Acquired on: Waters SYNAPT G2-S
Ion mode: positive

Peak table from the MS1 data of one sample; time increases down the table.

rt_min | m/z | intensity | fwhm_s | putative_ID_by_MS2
4.26 | 199.021 | 4.1e3 | 17 |
4.26 | 337.162 | 3.9e3 | 17 |
4.26 | 141.018 | 3.8e3 | 29 |
4.34 | 293.146 | 5.9e5 | 12 |
4.34 | 271.165 | 2.3e5 | 12 |
4.34 | 429.172 | 1.5e5 | 12 | C18H30NaO10+
4.34 | 130.050 | 4.1e4 | 15 |
4.34 | 254.139 | 3.0e4 | 15 |
4.34 | 371.166 | 2.1e4 | 15 |
4.34 | 129.066 | 2.1e4 | 12 |
4.34 | 147.077 | 2.0e4 | 12 |
4.34 | 355.172 | 1.9e4 | 15 |
4.34 | 125.096 | 1.8e4 | 15 |
4.34 | 305.186 | 1.2e4 | 15 |
4.34 | 315.129 | 1.0e4 | 24 |
4.34 | 253.142 | 7.8e3 | 29 |
4.34 | 267.120 | 6.2e3 | 24 |
4.34 | 354.227 | 5.9e3 | 15 |
4.34 | 149.133 | 5.7e3 | 20 |
4.34 | 431.177 | 5.0e3 | 25 |
4.34 | 290.139 | 4.4e3 | 12 |
4.34 | 195.137 | 3.8e3 | 29 |
4.40 | 370.082 | 3.1e5 | 12 |
4.40 | 205.071 | 2.9e4 | 25 |
4.40 | 449.140 | 1.1e4 | 25 |
4.46 | 387.162 | 4.8e3 | 15 |
4.54 | 369.152 | 8.6e5 | 17 |
4.54 | 311.149 | 4.0e4 | 17 |
4.54 | 193.062 | 2.8e4 | 17 |
4.54 | 385.121 | 2.0e4 | 17 |
4.54 | 391.133 | 1.8e4 | 17 |
4.54 | 135.117 | 1.6e4 | 17 |
4.54 | 193.120 | 1.5e4 | 17 |
4.54 | 265.143 | 1.3e4 | 25 |
4.54 | 184.057 | 1.2e4 | 17 |
4.54 | 400.081 | 1.2e4 | 25 |
4.54 | 107.086 | 1.1e4 | 17 |
4.54 | 153.128 | 1.1e4 | 17 |
4.54 | 253.155 | 9.4e3 | 33 |
4.54 | 247.133 | 8.4e3 | 17 |
4.54 | 431.122 | 5.3e3 | 20 |
4.54 | 403.089 | 4.8e3 | 20 |
4.54 | 172.976 | 4.2e3 | 17 |
4.68 | 330.227 | 1.1e5 | 17 |
4.68 | 411.161 | 1.2e4 | 13 |
4.68 | 291.120 | 6.6e3 | 21 |
4.68 | 235.132 | 4.5e3 | 21 |
4.68 | 168.102 | 3.9e3 | 20 |
4.73 | 473.238 | 2.1e4 | 25 |
4.81 | 121.065 | 6.5e3 | 28 |
4.81 | 193.121 | 4.7e3 | 15 |
4.81 | 391.133 | 4.4e3 | 24 |
4.81 | 413.141 | 4.4e3 | 17 |
4.81 | 457.203 | 3.8e3 | 28 |
4.87 | 537.228 | 9.4e3 | 12 |
4.87 | 371.166 | 8.6e3 | 25 |
4.87 | 165.090 | 6.0e3 | 25 |
4.93 | 286.201 | 3.1e6 | 12 |
4.93 | 227.128 | 9.9e4 | 12 |
4.93 | 303.086 | 4.8e4 | 15 |
4.93 | 501.098 | 2.0e4 | 20 |
4.93 | 249.110 | 1.7e4 | 15 |
4.93 | 325.068 | 6.0e3 | 15 |
4.93 | 203.106 | 5.4e3 | 20 |
5.01 | 449.177 | 8.6e4 | 12 |
5.01 | 180.102 | 4.9e4 | 12 |
5.01 | 267.120 | 4.7e4 | 17 |
5.01 | 424.189 | 3.3e4 | 12 |
5.01 | 247.132 | 7.0e3 | 17 |
5.01 | 265.143 | 5.0e3 | 17 |
5.01 | 209.117 | 4.0e3 | 20 |
5.01 | 306.188 | 3.8e3 | 17 |
5.07 | 330.227 | 1.7e4 | 20 |
5.07 | 297.167 | 3.7e3 | 33 |
5.15 | 429.171 | 5.1e3 | 16 |
5.15 | 195.912 | 4.7e3 | 89 |
5.15 | 235.169 | 4.3e3 | 32 |
5.15 | 190.933 | 4.0e3 | 89 |
5.20 | 137.988 | 4.3e3 | 111 |
5.20 | 344.150 | 3.7e3 | 16 |
5.34 | 463.156 | 7.7e5 | 17 | C21H28NaO10+
5.34 | 151.075 | 1.6e5 | 17 |
5.34 | 247.133 | 6.0e4 | 17 | C15H19O3+
5.34 | 264.135 | 5.7e4 | 20 |
5.34 | 479.123 | 4.8e4 | 28 |
5.34 | 265.142 | 4.4e4 | 17 |
5.34 | 240.065 | 3.0e4 | 25 |
5.34 | 374.253 | 2.5e4 | 17 |
5.34 | 328.211 | 1.7e4 | 17 |
5.34 | 473.230 | 1.6e4 | 12 |
5.34 | 229.122 | 1.6e4 | 17 |
5.34 | 123.081 | 1.4e4 | 17 |
5.34 | 485.138 | 9.7e3 | 12 |
5.34 | 203.106 | 8.8e3 | 17 |
5.34 | 223.094 | 4.4e3 | 17 |
5.34 | 441.171 | 3.7e3 | 25 |
5.40 | 497.140 | 2.0e4 | 20 |
5.40 | 170.060 | 9.5e3 | 12 |
5.40 | 281.117 | 8.6e3 | 17 |
5.40 | 299.128 | 5.4e3 | 17 |
5.48 | 370.083 | 6.9e3 | 17 |
5.48 | 401.177 | 6.5e3 | 17 |
5.48 | 113.964 | 3.8e3 | 200 |
5.54 | 286.201 | 7.2e4 | 13 |
5.54 | 407.166 | 1.4e4 | 24 |
5.54 | 455.180 | 6.8e3 | 20 |
5.54 | 308.185 | 6.0e3 | 17 |
5.54 | 345.179 | 5.7e3 | 25 |
5.54 | 698.261 | 4.3e3 | 25 |
5.54 | 698.011 | 4.2e3 | 20 |
5.54 | 558.811 | 3.8e3 | 17 |
5.54 | 231.135 | 3.8e3 | 28 |
5.54 | 558.609 | 3.7e3 | 17 |
5.62 | 371.167 | 1.9e4 | 13 |
5.68 | 310.201 | 2.1e5 | 17 |
5.68 | 130.050 | 7.3e3 | 17 |
5.68 | 387.161 | 4.8e3 | 12 |
5.68 | 486.232 | 3.7e3 | 24 |
5.82 | 267.122 | 5.8e4 | 29 |
5.82 | 298.201 | 1.9e4 | 17 |
5.82 | 207.101 | 1.2e4 | 21 |
5.82 | 374.253 | 1.2e4 | 20 |
5.82 | 369.151 | 9.3e3 | 25 |
5.82 | 249.111 | 9.2e3 | 17 |
5.82 | 237.185 | 7.8e3 | 12 |
5.82 | 165.054 | 7.0e3 | 33 |
5.82 | 530.248 | 5.5e3 | 16 |
5.82 | 231.101 | 5.4e3 | 20 |
5.88 | 288.217 | 1.2e5 | 12 |
5.88 | 565.260 | 1.1e5 | 16 | C27H42NaO11+
5.88 | 330.227 | 5.7e4 | 12 |
5.88 | 313.215 | 3.3e4 | 12 | C21H29O2+
5.88 | 349.236 | 2.1e4 | 41 |
5.88 | 332.230 | 2.0e4 | 29 |
5.88 | 295.205 | 8.4e3 | 16 |
5.88 | 199.022 | 8.2e3 | 21 |
5.88 | 596.189 | 8.0e3 | 21 |
5.88 | 389.229 | 7.4e3 | 34 |
5.88 | 365.192 | 6.9e3 | 16 |
5.88 | 229.143 | 6.1e3 | 12 |
5.88 | 423.164 | 5.4e3 | 21 |
5.88 | 437.213 | 5.1e3 | 29 |
5.96 | 180.102 | 1.4e5 | 17 | C10H14NO2+
5.96 | 463.156 | 1.2e5 | 17 |
5.96 | 151.076 | 3.8e4 | 24 |
5.96 | 247.133 | 1.8e4 | 17 |
5.96 | 440.166 | 1.8e4 | 21 |
5.96 | 245.117 | 9.4e3 | 13 |
5.96 | 203.106 | 9.2e3 | 21 |
5.96 | 265.142 | 8.1e3 | 29 |
5.96 | 372.237 | 7.2e3 | 29 |
5.96 | 229.122 | 6.9e3 | 13 |
5.96 | 479.152 | 5.2e3 | 21 |
5.96 | 327.168 | 4.6e3 | 50 |
5.96 | 165.091 | 4.1e3 | 21 |
5.96 | 120.081 | 4.1e3 | 16 |
5.96 | 123.081 | 3.9e3 | 21 |
6.02 | 253.143 | 9.5e4 | 12 |
6.02 | 314.222 | 8.3e4 | 24 |
6.02 | 308.185 | 2.5e4 | 17 |
6.02 | 455.224 | 2.0e4 | 22 |
6.02 | 324.180 | 1.9e4 | 17 |
6.02 | 275.125 | 1.8e4 | 17 |
6.02 | 123.117 | 1.8e4 | 24 |
6.02 | 286.201 | 1.4e4 | 17 |
6.02 | 435.198 | 1.4e4 | 17 |
6.02 | 411.161 | 9.7e3 | 33 |
6.02 | 435.161 | 7.2e3 | 17 |
6.02 | 400.269 | 7.1e3 | 22 |
6.02 | 235.131 | 4.6e3 | 45 |
6.02 | 427.155 | 4.6e3 | 24 |
6.02 | 201.127 | 4.5e3 | 17 |
6.10 | 455.187 | 3.4e4 | 17 |
6.10 | 402.284 | 2.1e4 | 17 |
6.10 | 273.108 | 9.0e3 | 26 |
6.10 | 332.183 | 8.2e3 | 24 |
6.10 | 131.086 | 7.3e3 | 29 |
6.10 | 531.203 | 7.0e3 | 29 |
6.10 | 247.093 | 5.4e3 | 17 |
6.10 | 105.070 | 4.1e3 | 63 |
6.16 | 475.246 | 3.1e5 | 29 |
6.16 | 331.226 | 6.2e4 | 26 |
6.16 | 464.190 | 3.3e4 | 17 |
6.16 | 507.256 | 1.5e4 | 17 |
6.16 | 529.260 | 1.2e4 | 33 |
6.16 | 282.111 | 1.1e4 | 22 |
6.16 | 263.127 | 7.6e3 | 33 |
6.16 | 145.065 | 6.4e3 | 21 |
6.16 | 560.306 | 5.3e3 | 21 |
6.16 | 415.192 | 3.9e3 | 41 |
6.24 | 565.260 | 2.3e5 | 21 |
6.24 | 355.262 | 4.3e4 | 12 |
6.24 | 412.283 | 4.2e4 | 33 |
6.24 | 525.268 | 2.3e4 | 16 |
6.24 | 595.347 | 2.2e4 | 16 |
6.24 | 373.273 | 1.7e4 | 12 |
6.24 | 291.118 | 1.2e4 | 21 |
6.24 | 283.205 | 7.8e3 | 21 |
6.24 | 297.167 | 7.2e3 | 21 |
6.24 | 301.182 | 6.0e3 | 21 |
6.24 | 223.169 | 5.7e3 | 41 |
6.24 | 133.101 | 5.4e3 | 55 |
6.24 | 409.146 | 5.1e3 | 29 |
6.24 | 205.159 | 4.9e3 | 38 |
6.24 | 446.289 | 4.5e3 | 21 |
6.24 | 159.117 | 3.9e3 | 67 |
6.24 | 486.280 | 3.9e3 | 12 |
6.30 | 310.201 | 4.4e6 | 17 |
6.30 | 347.221 | 1.7e5 | 12 |
6.30 | 329.211 | 1.0e5 | 16 |
6.30 | 251.127 | 9.9e4 | 29 |
6.30 | 358.258 | 5.8e4 | 17 |
6.30 | 365.120 | 5.4e4 | 21 |
6.30 | 564.247 | 5.2e4 | 16 |
6.30 | 288.159 | 3.3e4 | 21 |
6.30 | 365.231 | 2.8e4 | 29 |
6.30 | 121.101 | 2.6e4 | 17 |
6.30 | 457.203 | 2.5e4 | 21 |
6.30 | 149.096 | 1.7e4 | 26 |
6.30 | 299.200 | 9.6e3 | 17 |
6.30 | 269.190 | 7.4e3 | 34 |
6.30 | 167.106 | 7.1e3 | 26 |
6.30 | 293.187 | 7.1e3 | 21 |
6.30 | 285.182 | 6.9e3 | 26 |
6.30 | 486.172 | 6.6e3 | 21 |
6.30 | 317.211 | 6.5e3 | 26 |
6.30 | 189.090 | 5.7e3 | 17 |
6.30 | 145.101 | 3.9e3 | 72 |
6.36 | 300.217 | 8.9e5 | 16 |
6.36 | 253.195 | 2.6e4 | 12 |
6.36 | 271.205 | 2.6e4 | 21 |
6.36 | 505.239 | 2.4e4 | 12 |
6.36 | 398.252 | 1.3e4 | 12 |
6.36 | 233.117 | 1.0e4 | 16 |
6.36 | 354.227 | 9.3e3 | 21 |
6.36 | 237.110 | 5.8e3 | 21 |
6.36 | 333.243 | 5.7e3 | 24 |
6.36 | 281.173 | 5.6e3 | 21 |
6.45 | 336.217 | 1.2e5 | 17 |
6.45 | 305.185 | 3.7e4 | 17 |
6.45 | 453.172 | 2.2e4 | 13 |
6.45 | 476.190 | 1.5e4 | 17 |
6.45 | 267.122 | 1.1e4 | 29 |
6.45 | 549.264 | 7.6e3 | 17 |
6.45 | 277.141 | 7.4e3 | 38 |
6.45 | 351.214 | 5.6e3 | 24 |
6.45 | 147.080 | 5.5e3 | 17 |
6.45 | 135.080 | 4.5e3 | 21 |
6.45 | 162.113 | 4.4e3 | 13 |
6.45 | 119.086 | 4.3e3 | 62 |
6.45 | 427.194 | 4.3e3 | 29 |
6.45 | 433.194 | 4.2e3 | 38 |
6.45 | 323.182 | 4.2e3 | 58 |
6.45 | 353.157 | 3.9e3 | 17 |
6.45 | 531.293 | 3.7e3 | 46 |
6.51 | 303.236 | 5.4e5 | 12 |
6.51 | 356.242 | 1.5e5 | 12 |
6.51 | 430.294 | 8.2e4 | 17 |
6.51 | 413.177 | 5.8e4 | 17 |
6.51 | 448.305 | 3.2e4 | 24 |
6.51 | 287.200 | 3.1e4 | 22 |
6.51 | 453.208 | 2.0e4 | 17 |
6.51 | 237.147 | 1.4e4 | 13 |
6.51 | 237.185 | 1.4e4 | 22 |
6.51 | 337.252 | 1.2e4 | 34 |
6.51 | 201.164 | 5.8e3 | 17 |
6.51 | 265.142 | 5.0e3 | 22 |
6.51 | 437.177 | 4.5e3 | 41 |
6.59 | 465.246 | 1.5e4 | 26 |
6.59 | 177.091 | 1.4e4 | 26 |
6.59 | 275.162 | 9.0e3 | 21 |
6.59 | 389.119 | 7.9e3 | 22 |
6.59 | 293.173 | 4.6e3 | 33 |
6.65 | 314.232 | 1.6e6 | 12 |
6.65 | 338.232 | 2.1e5 | 12 |
6.65 | 255.159 | 5.3e4 | 12 |
6.65 | 451.192 | 3.5e4 | 21 |
6.65 | 589.295 | 2.2e4 | 29 |
6.65 | 344.243 | 1.7e4 | 17 |
6.65 | 439.192 | 1.3e4 | 29 |
6.65 | 326.232 | 1.2e4 | 12 |
6.65 | 353.246 | 1.2e4 | 17 |
6.65 | 279.157 | 7.5e3 | 17 |
6.65 | 203.180 | 6.7e3 | 17 |
6.65 | 551.280 | 6.6e3 | 38 |
6.65 | 153.127 | 6.0e3 | 21 |
6.65 | 389.267 | 5.8e3 | 54 |
6.65 | 362.199 | 4.2e3 | 43 |
6.65 | 147.117 | 4.0e3 | 67 |
6.65 | 245.153 | 3.7e3 | 21 |
6.73 | 342.172 | 2.3e4 | 26 |
6.73 | 595.346 | 2.1e4 | 16 |
6.73 | 446.288 | 1.6e4 | 21 |
6.73 | 151.075 | 1.3e4 | 21 |
6.73 | 191.106 | 1.0e4 | 33 |
6.73 | 289.179 | 9.1e3 | 12 |
6.73 | 295.151 | 8.2e3 | 16 |
6.73 | 189.164 | 6.3e3 | 33 |
6.73 | 207.174 | 6.1e3 | 21 |
6.73 | 437.213 | 6.0e3 | 21 |
6.73 | 353.192 | 5.7e3 | 21 |
6.73 | 307.189 | 5.5e3 | 24 |
6.73 | 483.218 | 5.4e3 | 33 |
6.73 | 271.168 | 5.0e3 | 21 |
6.73 | 481.202 | 4.7e3 | 29 |
6.73 | 204.087 | 4.0e3 | 41 |
6.79 | 358.258 | 7.2e5 | 21 |
6.79 | 199.021 | 5.4e4 | 17 |
6.79 | 180.102 | 2.9e4 | 17 |
6.79 | 391.135 | 2.1e4 | 17 |
6.79 | 533.269 | 1.0e4 | 17 |
6.79 | 217.032 | 9.3e3 | 21 |
6.79 | 235.169 | 7.0e3 | 21 |
6.79 | 469.202 | 4.6e3 | 29 |
6.79 | 179.143 | 4.4e3 | 34 |
6.79 | 299.236 | 3.9e3 | 26 |
6.79 | 409.219 | 3.9e3 | 58 |
6.79 | 173.133 | 3.9e3 | 17 |
6.79 | 375.176 | 3.7e3 | 38 |
6.79 | 217.158 | 3.7e3 | 50 |
6.79 | 375.212 | 3.7e3 | 21 |
6.85 | 453.171 | 7.7e4 | 16 |
6.85 | 357.278 | 6.1e4 | 16 |
6.85 | 237.148 | 5.7e4 | 16 |
6.85 | 591.312 | 4.6e4 | 21 |
6.85 | 355.262 | 4.3e4 | 24 |
6.85 | 382.257 | 1.7e4 | 16 |
6.85 | 373.272 | 1.3e4 | 16 |
6.85 | 337.251 | 1.0e4 | 16 |
6.85 | 435.197 | 8.4e3 | 16 |
6.85 | 319.189 | 8.1e3 | 16 |
6.85 | 161.132 | 6.2e3 | 41 |
6.85 | 195.138 | 4.5e3 | 29 |
6.85 | 487.228 | 4.4e3 | 24 |
6.85 | 393.224 | 4.2e3 | 67 |
6.85 | 495.219 | 4.1e3 | 33 |
6.85 | 509.233 | 3.9e3 | 16 |
6.93 | 412.283 | 2.0e4 | 21 |
6.93 | 535.285 | 6.5e3 | 34 |
6.93 | 415.192 | 6.2e3 | 17 |
6.93 | 253.141 | 5.1e3 | 21 |
6.93 | 455.223 | 4.7e3 | 29 |
6.93 | 454.291 | 4.6e3 | 26 |
6.99 | 328.247 | 7.1e4 | 17 |
6.99 | 441.208 | 6.4e4 | 17 |
6.99 | 291.120 | 4.4e4 | 17 |
6.99 | 553.292 | 2.9e4 | 17 |
6.99 | 251.127 | 2.5e4 | 17 |
6.99 | 317.250 | 2.4e4 | 33 |
6.99 | 340.247 | 2.4e4 | 21 |
6.99 | 485.234 | 1.1e4 | 24 |
6.99 | 393.151 | 8.3e3 | 17 |
6.99 | 369.151 | 8.2e3 | 29 |
6.99 | 489.244 | 8.1e3 | 17 |
6.99 | 265.178 | 6.5e3 | 24 |
6.99 | 511.249 | 5.0e3 | 17 |
7.07 | 255.210 | 1.0e4 | 17 |
7.07 | 431.241 | 9.0e3 | 29 |
7.07 | 377.229 | 3.9e3 | 41 |
7.07 | 273.221 | 3.7e3 | 17 |
7.13 | 414.298 | 5.2e4 | 17 |
7.13 | 342.263 | 3.4e4 | 12 |
7.13 | 384.273 | 1.7e4 | 25 |
7.13 | 432.309 | 1.0e4 | 22 |
7.13 | 609.361 | 8.3e3 | 13 |
7.13 | 300.159 | 3.8e3 | 20 |
7.21 | 470.286 | 3.4e5 | 20 |
7.21 | 430.294 | 5.1e4 | 15 |
7.21 | 355.262 | 4.9e4 | 15 |
7.21 | 513.265 | 2.8e4 | 15 |
7.21 | 373.272 | 1.9e4 | 15 |
7.21 | 443.223 | 1.2e4 | 15 |
7.21 | 337.251 | 1.2e4 | 20 |
7.21 | 492.266 | 9.2e3 | 24 |
7.21 | 555.308 | 8.0e3 | 20 |
7.21 | 279.231 | 6.6e3 | 29 |
7.21 | 512.265 | 5.4e3 | 20 |
7.21 | 517.219 | 5.3e3 | 15 |
7.27 | 455.223 | 6.9e3 | 17 |
7.27 | 468.269 | 4.6e3 | 29 |
7.33 | 591.311 | 1.5e4 | 15 |
7.33 | 356.278 | 3.9e3 | 17 |
7.41 | 370.204 | 6.0e3 | 20 |
7.47 | 288.289 | 4.8e4 | 13 |
7.47 | 416.315 | 4.2e4 | 17 |
7.55 | 414.299 | 5.5e3 | 12 |
7.55 | 493.275 | 5.0e3 | 20 |
7.55 | 449.250 | 4.0e3 | 13 |
7.55 | 537.301 | 3.7e3 | 13 |
7.61 | 209.117 | 4.9e3 | 12 | C12H17O3+
7.69 | 398.241 | 1.1e6 | 15 |
7.69 | 377.262 | 8.8e4 | 20 |
7.74 | 316.321 | 1.8e4 | 16 |
8.02 | 337.234 | 5.0e3 | 16 |
8.07 | 337.104 | 1.3e4 | 16 |
8.07 | 307.188 | 4.1e3 | 16 |
8.15 | 359.240 | 4.5e4 | 12 |
8.27 | 332.331 | 1.7e4 | 20 |
8.48 | 235.170 | 8.6e3 | 12 |
8.62 | 365.135 | 2.5e4 | 15 |
